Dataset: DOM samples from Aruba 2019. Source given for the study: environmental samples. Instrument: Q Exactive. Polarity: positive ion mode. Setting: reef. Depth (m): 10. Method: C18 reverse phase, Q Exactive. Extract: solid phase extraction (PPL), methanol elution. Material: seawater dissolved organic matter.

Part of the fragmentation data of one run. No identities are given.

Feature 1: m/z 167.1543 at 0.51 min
84.9602 999
167.1542 874
102.9706 284
120.9810 179
143.9967 63
125.0710 40
125.9863 31

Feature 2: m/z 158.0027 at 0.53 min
125.0026 999
106.9923 878
97.0080 609
78.9976 213
130.0170 31

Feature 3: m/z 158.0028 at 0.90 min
125.0027 999
106.9923 883
97.0080 575
78.9976 212
98.0605 199
112.1123 50
112.0759 34

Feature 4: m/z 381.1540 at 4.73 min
381.1526 999
363.1445 843
317.1386 759
299.1279 580
271.1326 543
229.1221 531
345.1325 454
335.1502 450
257.1170 445
299.1641 376
364.1398 372
345.1709 362
157.1012 348
215.1064 342
303.1234 341
327.1597 326
346.1316 320
171.1160 319
173.0964 318
243.1376 308
161.0959 307
227.1423 302
109.0651 296
199.1123 296
119.0857 296
145.1013 294
255.1376 294
217.1222 293
363.1884 291
253.1223 290
93.0701 274
285.1120 273
143.0858 265
189.0910 264
185.1324 264
183.1167 263

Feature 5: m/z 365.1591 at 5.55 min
365.1577 999
347.1486 470
301.1433 440
329.1379 344
319.1544 286
255.1380 264
347.1852 255
241.1221 244
329.1750 233
283.1328 229
171.1163 216
259.1323 208
119.0856 206
159.1167 195
227.1421 185
213.1276 184
107.0858 177
273.1491 176
145.1012 162
301.1801 159
173.0961 158
95.0859 157
227.1074 157
109.0652 156
257.1544 152
287.1281 151
105.0704 151
201.1277 151
245.1169 150
283.1693 147
157.1013 145
201.0913 145
161.0961 143
93.0702 141
185.1322 139
143.0860 137

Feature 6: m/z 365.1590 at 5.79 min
365.1580 999
301.1441 344
347.1488 331
283.1330 235
329.1387 224
319.1542 221
347.1858 210
329.1757 191
255.1381 190
259.1330 184
157.1012 181
145.1015 170
107.0860 167
161.0957 162
273.1491 162
241.1215 159
213.1280 159
301.1806 159
199.1118 157
171.1167 149
194.1156 149
287.1284 147
283.1693 147
119.0858 145
123.0805 144
185.1324 144
215.1071 143
93.0705 139
231.1365 133
109.0651 131
133.1013 131
229.1226 131
121.1015 130
159.0800 130
245.1165 129
287.1651 126

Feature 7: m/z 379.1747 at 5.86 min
379.1736 999
361.1650 410
343.1541 253
315.1594 251
297.1487 199
269.1545 182
333.1703 175
255.1389 168
171.1172 149
287.1650 142
213.1274 130
145.1002 121
273.1490 119
107.0857 116
119.0861 110
159.1168 109
173.0960 107
185.1330 107
301.1441 107
241.1219 106
225.1280 105
361.1268 102
157.1014 99
241.1589 99
199.1126 98
109.0652 98
362.1658 97
147.0806 94
227.1430 94
83.0497 93
133.1015 93
343.1911 92
161.0963 92
197.1334 90
93.0704 90
187.1118 90

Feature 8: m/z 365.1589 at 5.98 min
365.1576 999
347.1487 430
301.1440 382
347.1859 339
329.1754 319
329.1378 271
319.1548 263
273.1492 253
283.1331 243
301.1802 224
171.1165 219
157.1012 215
121.1013 212
119.0857 205
255.1383 203
159.1165 199
145.1012 197
187.1111 188
283.1692 184
241.1218 174
173.0966 170
185.1321 159
213.1270 159
259.1324 159
109.0651 158
107.0860 154
161.0962 154
147.0806 153
259.1694 151
135.0804 150
159.0806 150
203.1069 150
227.1075 145
95.0863 143
93.0704 141
123.0806 137

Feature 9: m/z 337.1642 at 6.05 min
337.1632 999
319.1541 642
273.1486 477
301.1433 382
319.1902 281
231.1376 266
301.1802 256
255.1380 243
291.1589 243
145.1010 235
157.1012 226
227.1423 218
159.1167 216
245.1535 215
213.1276 209
171.1171 203
119.0858 200
175.1112 200
133.1009 194
283.1690 188
121.1014 185
107.0860 184
161.0958 183
217.1223 180
109.0651 175
185.1329 175
259.1322 174
149.0956 169
191.1062 168
173.0962 166
277.1422 161
135.0805 160
187.1113 160
123.0806 157
203.1064 149
131.0858 148

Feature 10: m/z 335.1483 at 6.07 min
335.1471 999
181.0494 939
317.1383 306
317.1745 271
289.1439 239
243.1379 196
271.1674 193
271.1335 176
299.1641 150
299.1278 144
171.1168 133
119.0858 131
271.1067 131
229.1222 130
157.1012 128
289.1801 125
105.0704 121
303.1349 121
107.0858 120
159.1164 117
173.0957 117
145.1014 116
185.1320 115
215.1069 110
197.1324 109
187.1113 108
121.1015 107
257.1547 107
169.1006 105
201.1268 103
225.1277 102
133.1012 100
135.0802 95
189.0907 92
161.0961 90
257.1173 87

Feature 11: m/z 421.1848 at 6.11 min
421.1837 999
201.0906 245
219.1008 199
385.1634 167
357.1699 155
403.1705 141
339.1594 110
109.0650 109
403.2135 100
123.0806 95
297.1486 95
95.0496 93
203.1068 93
119.0858 92
311.1637 87
375.1812 86
159.0803 86
357.2083 85
197.1330 82
135.0807 81
386.1656 81
345.9767 81
95.0860 80
121.1013 79
225.1270 78
107.0859 76
121.0648 76
145.1012 75
81.0704 75
173.0956 74
213.1270 73
105.0701 71
183.1172 70
185.0965 70
133.1016 69
283.1691 69

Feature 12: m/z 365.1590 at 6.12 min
365.1573 999
347.1483 378
301.1439 300
347.1862 286
329.1754 252
301.1798 204
319.1539 203
329.1382 195
171.1168 183
255.1385 183
145.1012 182
283.1331 180
157.1013 171
123.0803 167
213.1277 162
105.0700 154
231.1376 152
107.0856 149
119.0858 148
283.1692 148
259.1320 131
109.0652 131
159.1169 129
257.1538 126
185.1326 126
273.1484 126
287.1295 125
217.1222 124
159.0806 118
311.1642 117
227.1438 115
287.1644 113
173.0962 113
175.1122 111
189.0915 110
199.1121 110

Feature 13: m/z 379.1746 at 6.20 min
379.1732 999
361.1644 435
315.1595 313
297.1494 199
269.1536 195
343.1539 187
255.1369 167
107.0856 158
287.1641 156
301.1437 155
157.1012 154
362.1639 153
333.1708 148
159.1169 148
145.1015 147
109.0650 130
171.1166 125
93.0705 116
173.0963 110
227.1432 108
123.0805 108
283.1325 106
119.0859 105
133.1011 104
187.1120 104
241.1232 104
229.1224 100
203.1068 100
211.1480 100
135.0805 100
95.0496 99
149.0963 98
159.0805 97
131.0858 95
344.1572 95
215.1065 95

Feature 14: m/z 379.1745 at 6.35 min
379.1724 999
361.1633 142
315.1584 118
343.1536 87
333.1685 84
297.1487 76
362.1665 67
269.1523 63
145.1006 60
135.0808 59
123.0807 57
255.1380 57
81.0704 53
93.0703 52
157.1011 51
109.0650 50
173.0960 50
185.1325 49
119.0857 48
287.1642 47
107.0859 47
121.1014 45
147.0802 45
361.2015 45
273.1479 43
171.1166 43
283.1330 43
133.1012 42
95.0858 41
227.1424 41
143.0856 40
185.0961 40
105.0703 40
241.1221 39
159.1168 39
213.1275 39

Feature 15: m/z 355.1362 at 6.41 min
355.1343 999
101.0601 498
320.1567 470
338.1667 450
319.1547 366
337.1632 360
274.1516 333
107.0858 298
245.1533 289
159.1164 272
291.1598 251
123.0803 247
119.0856 233
109.0650 228
302.1466 223
133.1010 219
121.1015 217
95.0860 213
273.1488 204
95.0496 203
173.0957 201
109.1014 196
231.1380 189
301.1436 188
161.0963 187
227.1431 184
277.1446 184
151.0756 183
292.1615 182
189.1271 179
149.0961 178
255.1389 176
191.1068 174
105.0703 172
147.1172 171
102.0634 171

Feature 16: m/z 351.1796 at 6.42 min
351.1787 999
333.1692 495
287.1640 462
315.1589 411
216.1308 406
269.1535 299
145.1013 276
159.1167 269
119.0855 265
305.1754 264
133.1012 251
259.1688 244
107.0859 229
245.1542 228
157.1007 226
227.1424 225
288.1904 225
111.0441 218
123.0808 218
149.0958 216
171.1163 214
231.1377 213
333.1321 195
129.0546 189
173.0963 188
297.1487 187
187.1113 186
109.0650 185
215.1279 185
273.1486 185
131.0856 178
305.1384 177
241.1226 175
93.0702 175
147.0651 173
203.1067 173

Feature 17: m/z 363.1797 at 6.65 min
363.1785 999
345.1695 329
299.1643 193
327.1591 154
257.1533 134
317.1749 129
107.0859 105
171.1167 101
281.1538 97
253.1584 96
95.0496 95
271.1692 94
81.0706 93
199.1125 90
95.0860 87
145.1017 87
131.0858 86
303.1589 85
123.0808 84
105.0702 78
133.1013 73
173.0965 72
121.0651 71
161.0961 71
183.1165 70
215.1065 70
173.1326 70
285.1486 69
135.0806 69
239.1439 69
211.1484 68
83.0496 66
159.1169 66
201.1273 65
109.0653 65
121.1014 64

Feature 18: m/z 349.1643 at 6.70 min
349.1620 999
331.1534 346
331.1906 288
285.1488 239
257.1536 186
313.1799 185
313.1425 163
119.0860 161
303.1591 156
285.1853 155
107.0858 145
243.1370 144
157.1015 144
133.1011 140
105.0703 132
173.0961 131
95.0496 130
215.1426 129
161.0962 128
145.1012 126
171.1167 125
271.1331 124
81.0704 121
135.0806 121
109.0650 119
211.1118 114
151.0753 114
229.1219 113
197.1326 112
187.1122 111
215.1065 108
159.1170 106
95.0858 105
289.1430 104
173.1324 101
183.1168 101

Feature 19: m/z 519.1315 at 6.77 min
418.9951 999
502.1049 819
519.1313 750
402.9640 269
400.9839 145
484.0948 112
417.0168 103
476.0902 42
458.0798 34

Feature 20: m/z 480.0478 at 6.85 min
406.9223 999
480.0475 844
404.9429 712
462.0370 620
422.9536 483
424.9339 189
420.9752 152
445.1774 94
408.9027 68
427.2152 66
399.2168 59
444.0262 51
438.9831 49
463.1929 43
95.0496 34
381.2071 34
399.1744 33
119.0856 31
145.1015 30

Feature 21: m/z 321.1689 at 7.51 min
321.1681 999
303.1590 342
91.0547 313
257.1539 191
285.1487 177
275.1640 160
303.1953 149
119.0859 141
109.0653 139
121.1013 136
145.1012 128
107.0858 127
173.1324 124
229.2356 123
159.1166 121
229.1591 112
215.1436 111
133.1014 111
81.0704 108
123.0807 105
285.1854 105
243.1385 104
93.0704 102
157.1013 100
261.1486 98
197.1328 98
149.0963 95
95.0859 93
135.0807 92
175.1120 90
189.1281 88
131.0858 88
109.1015 86
187.1120 86
233.1532 86
147.1173 85

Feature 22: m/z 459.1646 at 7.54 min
459.1637 999
350.1089 729
442.1381 585
359.0282 377
424.1274 362
91.0578 325
324.0930 146
342.9970 123
86.0969 90
324.9865 89
276.0900 52
219.0980 49
398.1130 46
283.0302 33
341.0172 31
416.1220 28
220.0819 27

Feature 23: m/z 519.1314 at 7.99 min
418.9951 999
502.1051 956
519.1320 843
402.9640 244
400.9847 160
484.0946 93
417.0161 91
476.0888 61

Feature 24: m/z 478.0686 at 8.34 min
460.0577 999
404.9432 700
478.0689 524
418.9943 368
420.9746 284
402.9648 196
442.0474 166
422.9513 149
403.9605 55
95.0859 50
109.1016 45
400.9837 44
406.9211 43
154.1227 41
107.0860 39
179.0733 39
171.1495 39
347.0008 38
123.0807 36
304.0367 34
182.0238 31
329.3223 31
188.1509 31

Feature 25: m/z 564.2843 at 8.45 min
486.2524 999
564.2844 646
468.2430 245
442.2634 191
504.2603 161
518.2756 71
429.2380 59
424.2555 52
440.2498 51
434.7121 50
170.7940 41
350.9973 41
128.9910 40
97.0653 40

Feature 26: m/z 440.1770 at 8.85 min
382.1350 999
324.0932 273
285.0096 231
440.1760 213
364.1249 123
268.9783 88
89.0600 38
303.0208 32

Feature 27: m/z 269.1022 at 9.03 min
245.0658 999
227.0552 261
169.0346 208
151.0240 109
247.0452 67
91.0547 43

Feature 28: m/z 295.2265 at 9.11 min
295.2252 999
109.1015 706
149.1324 547
107.0859 538
123.0806 498
95.0860 487
137.0963 462
121.1014 461
277.2151 389
81.0705 325
123.1169 307
277.1802 301
90.9771 290
125.0962 289
93.0703 285
259.1696 254
235.2057 241
105.0702 241
109.0650 239
135.1170 230
119.0856 227
97.0650 219
111.0807 219
133.1015 218
151.1118 204
147.1172 185
161.1327 185
155.1068 183
149.0239 174
149.0963 174
241.1598 168
173.1331 164
83.0860 153
231.1755 147
249.1855 142
79.0548 141

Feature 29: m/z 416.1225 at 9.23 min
324.0932 999
398.1120 280
359.0283 181
91.0579 141
416.1227 129
284.0254 96
308.0620 75
250.0743 65
342.9969 43
324.9858 35

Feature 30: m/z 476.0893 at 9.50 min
418.9949 999
476.0891 394
402.9637 313
417.0157 210
400.9841 137
458.0786 98

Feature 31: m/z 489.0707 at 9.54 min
489.0711 999
109.1015 110
107.0859 77
95.0860 75
123.0807 71
361.2342 68
121.1016 62
119.0860 57
85.0650 50
147.1164 49
133.1013 46
145.1015 42
125.0957 41
111.0805 41
135.1170 41
135.0799 40
195.9352 38
137.0963 37
189.0161 36
420.0958 35
159.1169 34
401.2683 33
197.1325 32
171.1177 32
126.9919 31
175.1120 31
185.0947 31
93.0703 30

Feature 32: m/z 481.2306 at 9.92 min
481.2289 999
95.0859 146
123.0807 123
93.0702 121
81.0705 120
346.9586 115
121.1016 114
107.0859 112
109.1015 109
123.1171 91
347.9745 89
155.1070 81
105.0702 77
83.0861 77
137.0962 76
161.0956 73
97.0649 73
147.1168 68
95.0496 67
99.0448 64
108.9276 63
297.2241 61
111.0809 60
119.0860 60
145.1005 58
109.0652 56
89.0601 56
83.9798 49
116.1193 47
121.0643 46

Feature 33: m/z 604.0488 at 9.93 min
534.9700 999
551.0012 793
552.9802 219
518.9390 123
536.9495 92
520.9177 83
460.9514 78
135.0806 75
569.0095 58
538.9320 35

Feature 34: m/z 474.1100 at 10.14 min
344.9763 999
415.0366 756
91.0579 529
474.1100 396
433.0472 71
326.9636 37

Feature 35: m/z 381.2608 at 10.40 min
307.0552 999
272.0864 473
250.9928 229
231.0243 94
197.0629 91
216.0241 91
381.2614 81
325.0656 72
183.0569 63
149.0963 58
328.1477 55
257.0628 35

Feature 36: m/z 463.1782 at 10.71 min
305.0326 999
303.0533 195
229.0013 141
287.0222 123
227.0223 118
89.0602 74
285.0425 54
247.0119 49
91.0547 45
133.0858 44
323.0428 36

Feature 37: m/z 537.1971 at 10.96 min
519.3615 999
359.0614 560
268.9783 316
501.3510 173
312.1625 134
266.1570 102
473.3557 102
386.2876 101
361.0409 83
276.1779 80
294.1519 70
432.2926 69
463.3346 68
286.9881 67
414.2817 66
491.3668 63
322.1831 54
283.0300 45
417.3303 43
435.3389 41
285.0094 37
304.1727 36
91.0543 36
445.3250 35

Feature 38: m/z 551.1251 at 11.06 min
344.9762 999
415.0365 604
91.0578 543
433.0472 59
326.9647 40
169.0677 36

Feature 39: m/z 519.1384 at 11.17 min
299.0616 999
167.0554 313
344.9759 221
149.0449 199
91.0579 187
281.0509 163
283.0304 135
229.1435 93
239.0952 82
415.0373 78
225.0429 58
359.0284 55
342.2722 54
111.0444 49
230.1474 44
129.0548 44
267.0006 37
101.0600 32

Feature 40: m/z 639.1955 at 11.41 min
299.0618 999
167.0555 243
344.9763 216
149.0449 179
91.0579 144
281.0506 139
415.0366 112
283.0303 87
359.0275 78
239.0950 72
299.0918 45
225.0426 37
221.0840 31
